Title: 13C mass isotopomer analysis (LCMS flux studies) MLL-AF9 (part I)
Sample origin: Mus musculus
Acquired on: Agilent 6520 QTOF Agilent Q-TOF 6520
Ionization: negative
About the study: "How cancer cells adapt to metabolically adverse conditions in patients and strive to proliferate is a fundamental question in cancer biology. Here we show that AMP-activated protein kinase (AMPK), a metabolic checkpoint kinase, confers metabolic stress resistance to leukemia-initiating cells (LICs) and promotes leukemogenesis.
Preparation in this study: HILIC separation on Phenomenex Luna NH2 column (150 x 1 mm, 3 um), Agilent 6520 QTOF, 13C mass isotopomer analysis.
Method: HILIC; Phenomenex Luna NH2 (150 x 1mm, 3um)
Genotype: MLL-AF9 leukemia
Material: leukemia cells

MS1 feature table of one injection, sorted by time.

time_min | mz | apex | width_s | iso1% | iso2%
22.52 | 195.808 | 1.7e3 | 4 | - | -
22.52 | 115.076 | 1.2e3 | 90 | - | -
22.54 | 274.052 | 1.3e3 | 44 | - | -
22.56 | 146.866 | 5.0e3 | 403 | - | -
22.56 | 329.921 | 3.9e3 | 396 | - | -
22.56 | 483.881 | 1.2e3 | 139 | - | -
22.57 | 434.892 | 2.2e3 | 112 | - | -
22.61 | 195.032 | 1.4e3 | 95 | - | -
22.67 | 544.845 | 1.3e3 | 95 | - | -
22.67 | 315.905 | 1.3e3 | 94 | - | -
22.71 | 331.918 | 4.4e3 | 442 | - | -
22.74 | 174.954 | 2.9e3 | 104 | - | -
22.76 | 440.871 | 4.9e3 | 321 | - | -
22.79 | 255.232 | 2.1e3 | 97 | - | -
22.81 | 333.917 | 1.4e3 | 12 | - | -
22.82 | 196.903 | 2.4e3 | 343 | - | -
22.82 | 381.905 | 1.9e3 | 178 | - | -
22.82 | 318.887 | 1.9e3 | 89 | - | -
22.84 | 286.911 | 2.4e3 | 22 | - | -
22.84 | 277.930 | 2.0e3 | 89 | - | -
22.87 | 441.872 | 1.7e3 | 195 | - | -
22.96 | 333.915 | 1.7e3 | 105 | - | -
22.97 | 313.907 | 3.8e3 | 369 | - | -
22.97 | 439.874 | 2.4e3 | 269 | - | -
23.02 | 442.870 | 1.3e3 | 128 | - | -
23.16 | 263.005 | 1.5e3 | 69 | - | -
23.17 | 115.075 | 1.3e3 | 35 | - | -
23.19 | 307.081 | 1.3e3 | 17 | - | -
23.21 | 286.911 | 2.5e3 | 33 | - | -
23.32 | 981.019 | 3.6e3 | 462 | 20 | -
23.32 | 484.878 | 1.6e3 | 147 | - | -
23.34 | 195.810 | 1.7e3 | 150 | - | -
23.46 | 314.905 | 6.0e3 | 262 | - | -
23.46 | 434.892 | 1.9e3 | 92 | - | -
23.46 | 156.944 | 1.4e3 | 60 | - | -
23.49 | 382.903 | 1.3e3 | 88 | - | -
23.51 | 292.888 | 1.6e3 | 8 | - | -
23.54 | 333.915 | 1.4e3 | 79 | - | -
23.64 | 263.004 | 1.4e3 | 41 | - | -
23.66 | 503.276 | 1.4e3 | 43 | - | -
23.67 | 381.904 | 1.5e3 | 109 | - | -
23.74 | 155.948 | 1.2e3 | 10 | - | -
23.76 | 277.933 | 1.4e3 | 20 | - | -
23.92 | 292.890 | 2.0e3 | 106 | - | -
23.92 | 670.222 | 1.7e3 | 173 | - | -
23.94 | 198.953 | 2.7e3 | 171 | - | -
24.02 | 396.864 | 2.3e3 | 260 | - | -
24.12 | 441.868 | 1.5e3 | 13 | - | -
24.12 | 487.280 | 1.4e3 | 64 | - | -
24.14 | 263.006 | 1.3e3 | 13 | - | -
24.29 | 288.909 | 1.7e3 | 127 | - | -
24.31 | 277.930 | 1.6e3 | 44 | - | -
24.31 | 261.056 | 1.3e3 | 38 | - | -
24.34 | 115.075 | 1.3e3 | 61 | - | -
24.39 | 214.913 | 3.0e3 | 350 | - | -
24.42 | 672.220 | 1.3e3 | 127 | - | -
24.56 | 233.922 | 2.1e3 | 11 | - | -
24.56 | 263.003 | 1.4e3 | 33 | - | -
24.76 | 148.863 | 2.0e3 | 174 | - | -
24.87 | 119.035 | 2.9e3 | 305 | - | -
24.87 | 338.893 | 2.2e3 | 11 | - | -
24.89 | 314.905 | 5.3e3 | 119 | - | -
24.92 | 318.887 | 1.8e3 | 140 | - | -
24.96 | 263.006 | 1.5e3 | 37 | - | -
25.06 | 155.946 | 2.3e3 | 193 | - | -
25.12 | 503.274 | 1.3e3 | 39 | - | -
25.16 | 234.919 | 2.6e3 | 11 | - | -
25.17 | 805.985 | 2.2e3 | 145 | - | -
25.22 | 288.909 | 1.7e3 | 30 | - | -
25.22 | 156.944 | 1.7e3 | 190 | - | -
25.26 | 441.870 | 1.5e3 | 81 | - | -
25.34 | 263.008 | 1.3e3 | 7 | - | -
25.41 | 277.931 | 1.3e3 | 92 | - | -
25.47 | 263.004 | 1.9e3 | 9 | - | -
25.69 | 195.808 | 1.5e3 | 13 | - | -
25.84 | 263.006 | 1.6e3 | 21 | - | -
25.99 | 518.849 | 1.2e3 | 80 | - | -
26.07 | 335.901 | 3.1e3 | 281 | - | -
26.12 | 275.933 | 1.7e3 | 23 | - | -
26.17 | 338.896 | 2.4e3 | 254 | - | -
26.17 | 442.869 | 1.3e3 | 43 | - | -
26.19 | 331.102 | 1.5e3 | 25 | - | -
26.19 | 503.277 | 1.4e3 | 6 | - | -
26.22 | 337.897 | 3.3e3 | 256 | - | -
26.24 | 233.924 | 3.0e3 | 235 | - | -
26.24 | 423.093 | 1.7e3 | 42 | - | -
26.27 | 288.909 | 1.8e3 | 69 | - | -
26.27 | 263.005 | 1.7e3 | 27 | - | -
26.27 | 261.053 | 1.3e3 | 17 | - | -
26.29 | 136.936 | 5.8e3 | 301 | - | -
26.29 | 155.946 | 2.1e3 | 83 | - | -
26.31 | 210.931 | 4.6e3 | 310 | - | -
26.31 | 422.110 | 1.4e3 | 18 | - | -
26.32 | 234.922 | 2.9e3 | 291 | - | -
26.34 | 286.911 | 3.6e3 | 181 | - | -
26.36 | 173.957 | 3.3e3 | 294 | - | -
26.36 | 437.108 | 1.4e3 | 8 | - | -
26.37 | 174.955 | 3.5e3 | 208 | - | -
26.37 | 345.089 | 1.4e3 | 57 | - | -
26.37 | 209.933 | 1.4e3 | 139 | - | -
